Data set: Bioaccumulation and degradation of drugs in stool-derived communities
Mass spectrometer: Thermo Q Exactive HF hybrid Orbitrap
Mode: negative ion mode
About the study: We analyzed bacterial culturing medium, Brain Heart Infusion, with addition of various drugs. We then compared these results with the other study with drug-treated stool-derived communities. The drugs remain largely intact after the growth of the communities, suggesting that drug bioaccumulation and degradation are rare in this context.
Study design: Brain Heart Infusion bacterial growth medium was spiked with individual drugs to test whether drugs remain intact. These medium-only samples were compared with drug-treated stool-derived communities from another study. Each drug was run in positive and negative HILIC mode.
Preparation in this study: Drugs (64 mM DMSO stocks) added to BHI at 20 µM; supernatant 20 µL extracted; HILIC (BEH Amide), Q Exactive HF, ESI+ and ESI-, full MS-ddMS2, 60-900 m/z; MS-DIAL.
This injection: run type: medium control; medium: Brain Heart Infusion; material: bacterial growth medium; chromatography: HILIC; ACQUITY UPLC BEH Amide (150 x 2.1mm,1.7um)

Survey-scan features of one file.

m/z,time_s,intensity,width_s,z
319.082,57,3.8e5,3,-
203.002,57,3.2e5,2,-
253.072,57,3.0e5,3,-
185.082,57,2.8e5,4,-
184.061,57,5.0e5,3,-
85.029,58,5.3e5,4,-
142.050,58,1.4e6,4,-
160.061,58,1.4e6,2,-
94.994,58,1.2e6,4,-
191.092,58,1.0e6,2,-
187.061,58,9.8e5,6,-
141.965,58,9.4e5,3,-
161.081,58,9.4e5,6,-
185.045,58,9.1e5,5,-
129.018,58,7.8e5,5,-
175.097,58,7.2e5,4,-
287.150,58,7.2e5,6,-
318.138,58,7.1e5,4,-
151.039,58,6.9e5,5,-
416.121,58,6.4e5,4,-
311.169,58,6.4e5,7,-
222.077,58,6.4e5,4,-
241.040,58,6.4e5,1,-
255.087,58,5.9e5,5,-
241.072,58,5.8e5,5,-
191.056,58,5.6e5,2,-
256.029,58,4.3e5,3,-
384.153,58,1.3e6,2,-
91.028,58,1.3e6,8,-
208.061,58,1.1e6,4,-
223.061,58,1.0e6,5,-
239.075,58,9.8e5,3,-
212.002,58,9.0e5,6,-
160.029,58,8.8e5,2,-
165.019,58,8.5e5,3,-
171.066,58,7.5e5,6,-
267.135,58,7.2e5,3,-
234.008,58,6.2e5,5,-
347.100,58,6.1e5,4,-
246.008,58,6.1e5,3,-
112.962,58,5.3e5,10,-
312.091,58,4.7e5,4,-
231.087,58,3.7e5,5,-
87.008,59,1.1e6,5,-
213.077,59,1.1e6,6,-
207.051,59,1.0e6,6,-
259.063,59,8.8e5,3,-
128.035,59,8.5e5,7,-
135.970,59,7.5e5,13,-
376.126,59,7.2e5,3,-
290.034,59,7.0e5,4,-
162.023,59,6.7e5,6,-
275.023,59,6.5e5,6,-
79.956,59,5.4e5,4,-
291.200,59,5.3e5,7,-
305.216,59,3.7e5,5,-
291.018,59,1.1e6,4,-
168.991,59,1.1e6,3,-
294.115,59,8.7e5,3,-
67.017,59,7.4e5,3,-
202.038,59,6.6e5,3,-
257.103,59,6.6e5,6,-
113.007,59,6.6e5,15,-
236.017,59,5.7e5,4,-
277.184,59,5.7e5,6,-
308.958,60,1.2e6,4,-
95.013,60,9.6e5,3,-
257.084,60,8.2e5,2,-
234.992,60,7.6e5,6,-
291.089,60,1.4e6,2,-
260.082,60,1.2e6,3,-
419.110,60,1.0e6,3,-
279.068,60,1.0e6,4,-
352.120,60,7.8e5,2,-
350.088,60,7.5e5,3,-
436.993,60,6.9e5,4,-
244.087,60,6.7e5,3,-
327.069,60,6.4e5,2,-
234.048,60,5.6e5,3,-
204.007,60,9.3e5,3,-
361.040,60,7.6e5,3,-
346.078,60,7.4e5,3,-
144.991,60,7.4e5,22,-
271.099,60,6.0e5,4,-
245.103,60,5.4e5,8,-
181.014,60,3.9e5,3,-
359.049,61,1.5e6,4,-
233.044,61,1.1e6,4,-
134.030,61,1.1e6,5,-
275.057,61,8.6e5,5,-
258.062,61,8.3e5,3,-
412.115,61,7.4e5,5,-
179.034,61,7.2e5,5,-
99.925,61,4.5e5,12,-
238.007,61,4.4e5,3,-
71.013,61,3.9e5,3,-
142.065,61,2.7e5,7,-
206.045,61,1.1e6,5,-
79.956,61,7.1e5,4,-
301.129,61,6.6e5,4,-
273.092,61,6.1e5,5,-
232.048,61,5.5e5,4,-
213.004,61,5.5e5,4,-
192.001,61,5.1e5,3,-
125.024,62,9.3e5,4,-
176.038,62,4.5e5,6,-
397.093,62,4.2e5,3,-
236.056,62,3.7e5,4,-
89.260,62,2.6e5,4,-
322.974,62,2.5e5,3,-
178.037,62,2.1e5,5,-
280.044,62,2.0e5,6,-
286.054,62,4.8e5,4,-
315.095,62,4.7e5,4,-
339.976,62,2.2e5,4,-
99.008,62,1.4e6,5,-
408.116,62,4.6e5,5,-
88.788,62,2.7e5,4,-
127.039,62,2.3e5,2,-
244.969,63,4.1e5,6,-
190.014,63,3.0e5,4,-
172.991,63,2.8e5,3,-
130.992,63,2.5e5,9,-
216.944,63,1.8e5,3,-
222.929,63,9.3e5,5,-
212.075,63,4.1e5,80,-
198.021,63,3.4e5,4,-
241.010,63,3.4e5,13,-
108.045,63,2.4e5,5,-
255.026,63,1.7e5,19,-
281.095,64,1.4e6,3,-
280.099,64,4.5e5,2,-
262.011,64,3.2e5,7,-
291.008,64,2.7e5,8,-
305.023,64,2.6e5,5,-
210.098,64,2.6e5,5,-
165.081,64,2.5e5,3,-
159.007,64,2.5e5,13,-
234.992,64,1.9e5,5,-
205.009,64,1.3e5,3,-
301.012,64,1.3e5,12,-
116.996,64,8.7e5,5,-
188.949,64,6.6e5,16,-
103.039,64,4.4e5,14,-
361.035,64,4.4e5,3,-
118.050,64,4.1e5,5,-
181.061,64,3.9e5,5,-
233.155,64,3.0e5,88,-
198.077,64,2.6e5,5,-
174.085,64,2.3e5,2,-
378.133,64,2.3e5,3,-
144.959,64,2.2e5,10,-
269.067,64,2.0e5,9,-
239.056,64,2.0e5,3,-
203.002,64,1.8e5,3,-
207.008,64,1.8e5,3,-
227.056,64,1.6e5,5,-
84.990,64,1.5e5,16,-
187.097,64,1.4e5,7,-
123.008,64,1.3e5,18,-
331.023,64,1.3e5,5,-
227.067,65,5.7e5,4,1
128.931,65,4.3e5,6,-
164.035,65,3.8e5,5,-
176.997,65,3.8e5,19,-
185.081,65,1.6e5,6,-
160.069,65,1.6e5,3,-
299.016,65,1.5e5,4,-
468.082,65,1.5e5,2,-
219.051,65,1.3e5,8,-
175.024,65,1.2e5,6,-
302.088,65,8.9e5,3,-
252.088,65,7.1e5,5,-
347.138,65,3.9e5,3,-
271.094,65,2.6e5,2,-
232.932,65,2.5e5,8,-
275.095,65,1.8e5,3,-
299.161,65,1.8e5,8,-
294.067,65,1.5e5,6,-
138.055,65,1.4e5,6,-
211.028,65,1.3e5,4,-
363.029,65,1.2e5,5,-
243.087,65,1.1e5,6,-
85.029,65,1.1e5,3,-
159.046,65,3.4e5,3,-
223.082,65,3.3e5,3,-
277.002,65,2.6e5,4,-
343.153,65,2.5e5,3,-
188.056,65,2.2e5,3,-
257.006,65,1.6e5,5,-
321.028,65,1.3e5,5,-
407.170,65,1.0e5,5,-
115.039,66,1.3e6,5,-
161.042,66,5.5e5,3,-
237.024,66,3.7e5,3,-
293.034,66,2.8e5,7,-
87.044,66,2.3e5,5,-
329.111,66,2.1e5,4,-
241.072,66,1.8e5,7,-
151.039,66,1.7e5,12,-
